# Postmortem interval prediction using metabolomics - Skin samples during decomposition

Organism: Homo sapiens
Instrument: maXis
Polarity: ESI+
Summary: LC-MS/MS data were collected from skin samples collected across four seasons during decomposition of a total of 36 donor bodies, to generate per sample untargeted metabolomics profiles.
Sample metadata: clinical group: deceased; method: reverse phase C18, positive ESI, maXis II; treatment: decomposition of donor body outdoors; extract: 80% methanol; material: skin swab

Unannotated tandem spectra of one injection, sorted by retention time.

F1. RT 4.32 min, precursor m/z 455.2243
137.097:12|157.082:10|168.087:14|177.083:12|189.046:12|211.093:10|211.153:9|223.128:13|235.068:10|235.134:14|
248.132:9|263.158:11|265.128:15|274.072:12|279.119:12|281.103:16|285.156:12|295.158:10|299.145:13|310.210:15|
351.232:12|397.084:14|419.148:9|435.111:12|452.308:12|453.202:14|453.305:14|455.219:100

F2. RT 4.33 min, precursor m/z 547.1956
109.101:4|177.113:6|189.090:4|203.135:4|209.068:4|227.118:4|233.061:12|233.089:11|234.085:4|234.196:5|
235.095:4|261.065:4|261.098:8|335.188:11|336.997:5|337.103:100|337.662:5|338.106:14|340.109:4|354.270:5|
387.160:5|394.220:5|508.394:6|544.249:4|544.283:9|544.328:5|545.317:6|547.201:9

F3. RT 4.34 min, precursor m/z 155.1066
83.091:11|95.093:8|97.104:8|109.104:100|110.096:10|137.069:15|137.099:23|155.103:54

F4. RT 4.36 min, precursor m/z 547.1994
100.981:3|177.122:3|178.898:3|199.133:3|223.133:2|233.077:17|234.066:3|256.128:3|267.166:3|276.158:3|
285.055:3|291.160:3|295.133:3|301.135:4|303.107:3|336.980:3|337.010:3|337.105:100|338.105:17|365.121:3|
371.207:3|411.290:3|458.275:2|471.155:6|471.195:3|527.319:3|528.294:3|545.306:4

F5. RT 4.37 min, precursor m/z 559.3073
105.070:6|119.050:8|160.993:8|165.000:8|171.124:8|209.148:9|233.077:6|243.103:6|246.149:8|277.173:7|
315.170:6|321.181:8|323.135:7|331.064:8|349.197:11|351.212:7|359.153:7|365.149:6|373.170:9|405.005:6|
437.220:6|472.181:6|519.315:6|527.318:7|540.278:8|542.254:6|543.317:9|559.304:100

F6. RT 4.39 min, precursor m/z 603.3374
91.058:2|143.080:1|143.108:3|161.041:1|161.129:2|177.101:3|199.095:2|211.136:1|229.040:1|233.081:6|
247.093:2|249.145:2|261.104:6|265.137:2|275.193:2|319.119:2|320.910:1|337.105:3|365.035:1|365.127:14|
366.140:8|371.085:2|441.197:2|484.989:1|492.581:2|600.224:2|600.392:2|603.336:100

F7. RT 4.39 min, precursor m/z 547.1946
195.125:4|213.030:4|226.088:5|229.116:3|229.204:3|233.054:4|233.075:11|240.098:3|245.155:5|275.162:4|
279.153:3|280.104:3|307.180:3|311.057:4|324.374:4|335.188:4|336.975:3|337.105:100|338.108:18|339.110:6|
340.099:5|388.161:3|417.238:4|459.273:5|512.315:3|528.292:4|544.355:4|545.354:4

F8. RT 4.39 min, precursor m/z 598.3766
143.107:23|157.065:8|163.074:12|177.113:7|211.098:9|211.130:100|221.100:8|245.156:7|247.085:7|268.153:11|
284.164:8|289.141:8|315.077:10|337.103:18|343.211:15|365.145:12|371.111:9|389.200:8|407.041:13|408.062:14|
409.164:9|441.187:8|484.991:8|485.089:12|563.328:15|582.336:12|595.345:8|598.380:50

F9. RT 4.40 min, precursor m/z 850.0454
105.073:5|164.961:7|181.028:7|198.088:6|228.845:6|235.093:6|246.931:6|251.163:7|255.139:5|257.133:6|
263.122:7|271.130:6|298.911:8|330.966:5|359.929:7|368.198:8|376.003:6|411.938:7|414.887:6|429.925:6|
431.956:6|563.968:11|675.961:16|807.891:14|808.007:100|808.991:20|810.012:6|850.046:28

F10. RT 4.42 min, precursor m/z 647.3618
88.002:2|90.068:3|141.073:2|143.106:4|187.109:4|211.139:3|243.156:2|263.158:2|275.186:2|289.125:2|
315.111:3|323.135:2|326.144:2|331.146:2|335.183:8|335.217:2|337.104:54|361.219:2|409.103:2|417.074:3|
437.222:4|464.255:2|465.219:2|561.352:2|585.349:2|609.277:2|645.155:2|647.355:100

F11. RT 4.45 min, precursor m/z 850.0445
79.053:5|98.978:5|125.034:5|167.116:6|177.101:5|179.099:5|201.124:6|216.119:7|233.133:6|237.171:9|
240.125:6|262.198:6|360.958:5|409.947:5|461.004:7|505.262:5|543.965:6|563.854:5|563.955:13|635.974:6|
675.977:14|728.464:7|807.865:10|807.998:100|808.953:10|809.008:14|810.006:9|842.363:6

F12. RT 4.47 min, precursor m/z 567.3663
98.983:14|147.130:12|157.127:56|163.088:13|167.108:10|171.108:14|173.106:21|181.127:11|193.123:12|211.129:100|
212.131:24|229.151:16|241.136:12|263.098:13|267.157:15|275.186:11|293.118:11|293.211:38|295.174:12|311.207:55|
312.229:14|337.098:15|339.110:11|355.186:11|365.153:11|385.173:10|564.364:11|565.372:29

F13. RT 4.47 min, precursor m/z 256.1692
98.982:100|117.084:16|135.115:13|163.078:59|164.076:34|167.096:25|238.211:19|239.102:29

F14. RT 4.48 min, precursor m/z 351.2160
127.069:17|161.107:19|221.145:10|233.131:11|243.172:10|246.147:14|249.152:12|251.129:5|252.176:5|255.164:13|
261.115:13|264.082:14|270.162:12|277.107:15|315.191:9|317.194:12|332.244:10|333.158:14|345.116:6|347.676:7|
349.194:34|351.212:100

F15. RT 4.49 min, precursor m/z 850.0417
131.088:7|133.087:8|141.087:8|171.039:7|194.121:7|195.092:9|219.127:7|243.165:8|256.966:9|259.088:8|
261.174:10|278.188:7|299.926:11|331.160:9|403.228:7|465.246:7|543.784:7|544.965:13|666.396:7|675.920:8|
675.983:12|696.004:10|807.827:15|807.905:19|808.006:100|809.001:26|825.460:7|850.031:41

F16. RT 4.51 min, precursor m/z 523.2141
95.050:34|98.990:33|99.044:59|123.044:31|161.066:30|201.124:43|207.101:32|223.117:51|233.122:31|241.137:48|
266.075:33|267.145:36|283.127:31|285.135:32|309.175:30|311.049:39|319.147:31|337.105:49|365.145:39|383.132:31|
403.168:57|414.427:31|463.193:100|491.206:36|520.288:44|521.276:39|521.314:48|521.373:46

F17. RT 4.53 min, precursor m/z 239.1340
85.104:3|98.985:100|105.035:12|107.089:3|116.994:6|117.095:8|123.083:3|125.081:4|133.080:3|137.099:4|
163.075:34|164.053:3|164.078:8|178.128:3|179.112:2|217.073:2|220.208:2|239.133:8

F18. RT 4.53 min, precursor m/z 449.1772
95.052:4|105.053:3|105.074:3|109.072:4|160.121:3|183.095:3|189.112:5|211.058:7|227.134:3|229.142:6|
233.067:6|241.143:3|245.137:11|259.143:9|263.132:3|312.189:4|327.123:4|330.162:3|333.093:15|334.102:3|
385.067:3|391.122:4|411.192:3|415.263:3|429.251:8|447.225:3|447.259:4|449.179:100

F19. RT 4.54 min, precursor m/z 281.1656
98.986:100|107.086:17|119.089:17|129.083:16|159.075:5|159.127:8|162.102:7|165.164:14|172.954:15|174.959:11|
177.164:14|185.093:11|190.165:9|195.144:14|207.130:23|211.076:27|213.174:14|225.083:21|247.176:16|249.099:4|
249.171:12|251.136:22|251.240:11|263.231:14|264.173:10|265.141:10|265.263:23|279.148:13

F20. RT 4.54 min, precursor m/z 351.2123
104.851:18|111.047:21|121.067:21|151.092:19|181.045:15|195.140:17|199.171:21|209.109:29|215.125:12|217.056:16|
220.192:21|223.144:17|243.183:21|255.076:13|261.197:15|263.168:21|279.179:17|293.149:17|297.681:15|313.098:15|
317.152:17|327.140:18|333.180:17|334.212:18|335.210:20|349.151:17|349.222:19|351.209:100

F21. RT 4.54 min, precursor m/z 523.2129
108.059:28|116.086:22|165.092:27|169.088:29|173.127:26|178.993:42|212.989:33|227.144:30|280.079:24|283.125:31|
285.119:23|311.169:26|331.071:25|331.143:23|334.211:28|362.187:29|365.109:35|377.206:35|389.221:34|476.244:25|
481.250:28|490.171:31|494.225:26|520.266:41|521.271:57|521.307:100|521.347:44|521.496:24

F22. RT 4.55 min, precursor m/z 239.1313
80.977:12|91.056:8|98.984:100|99.088:7|100.026:3|105.036:21|109.097:4|116.980:20|117.083:8|136.090:8|
151.077:6|163.023:8|163.072:100|164.081:9|167.140:7|175.931:4|177.124:8|195.131:9|221.226:9|223.139:6

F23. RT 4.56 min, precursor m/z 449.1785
115.073:10|149.051:10|169.125:10|209.160:11|221.107:9|227.135:7|227.186:8|229.074:7|233.077:7|235.093:8|
241.152:11|245.104:8|261.113:9|267.160:8|290.127:8|297.128:11|313.094:10|314.138:8|333.089:13|352.096:8|
354.162:9|393.062:9|411.130:8|416.212:9|433.245:9|447.139:9|447.229:20|449.178:100

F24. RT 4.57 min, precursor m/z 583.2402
163.076:15|164.068:7|167.039:6|201.123:17|261.094:6|262.149:6|267.132:7|267.157:13|283.052:7|289.185:7|
321.169:7|329.175:7|337.101:16|338.113:17|343.140:7|344.241:7|381.180:7|419.254:7|426.202:7|430.940:6|
463.183:8|464.201:12|523.216:19|524.215:10|580.263:10|581.215:9|581.352:24|583.238:100

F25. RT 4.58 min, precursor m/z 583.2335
137.101:9|143.087:8|153.054:9|159.114:10|163.078:22|179.105:9|201.123:23|209.104:12|233.116:9|267.156:17|
268.153:9|281.158:9|337.104:10|354.954:9|397.218:10|403.187:13|463.100:9|463.199:23|507.263:9|523.198:20|
524.213:9|559.019:13|580.310:10|580.342:13|581.249:9|581.313:21|581.362:19|583.235:100

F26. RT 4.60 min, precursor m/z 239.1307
97.098:2|98.986:100|105.032:18|117.090:5|135.122:4|151.136:4|163.075:64|163.134:4|164.082:6|165.079:4|
206.092:6|207.043:4|211.050:6

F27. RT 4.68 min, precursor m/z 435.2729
160.995:14|171.105:8|225.046:10|225.136:10|227.062:11|229.140:8|239.830:9|241.180:9|242.187:9|251.097:8|
261.108:9|268.233:12|277.186:10|286.224:34|287.234:16|291.151:9|295.172:9|309.101:8|332.210:8|351.195:10|
366.179:10|374.290:8|415.256:8|418.319:14|433.198:13|433.239:34|433.327:9|435.274:100

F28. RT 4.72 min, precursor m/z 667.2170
201.129:4|227.135:7|245.138:4|251.082:5|275.092:4|335.175:7|335.224:7|336.193:5|336.225:5|336.979:5|
337.105:100|337.181:5|338.111:28|351.208:6|353.008:6|353.094:70|353.161:6|353.194:11|354.092:10|365.198:5|
387.173:8|429.203:5|437.190:5|489.216:6|587.313:4|609.235:13|665.298:5|665.385:6

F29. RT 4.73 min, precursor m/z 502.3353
105.070:12|123.035:17|125.063:22|165.090:15|165.130:15|167.111:20|171.123:15|172.135:15|191.146:28|194.138:14|
201.041:12|214.976:17|239.121:17|261.099:30|262.072:14|271.118:15|278.195:13|285.068:25|286.244:15|364.124:12|
386.159:16|408.266:13|443.207:16|446.267:12|483.079:12|485.320:14|500.325:18|502.333:100

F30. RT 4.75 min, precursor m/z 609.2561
121.072:31|160.116:41|161.099:35|205.124:34|209.154:32|211.183:45|219.065:37|227.140:65|233.053:49|239.126:34|
245.112:32|249.111:32|262.167:34|265.141:50|267.156:72|295.171:30|337.084:78|337.114:58|365.125:50|385.196:37|
387.142:31|429.191:43|458.157:34|489.210:100|549.230:62|550.252:76|559.360:35|607.206:37
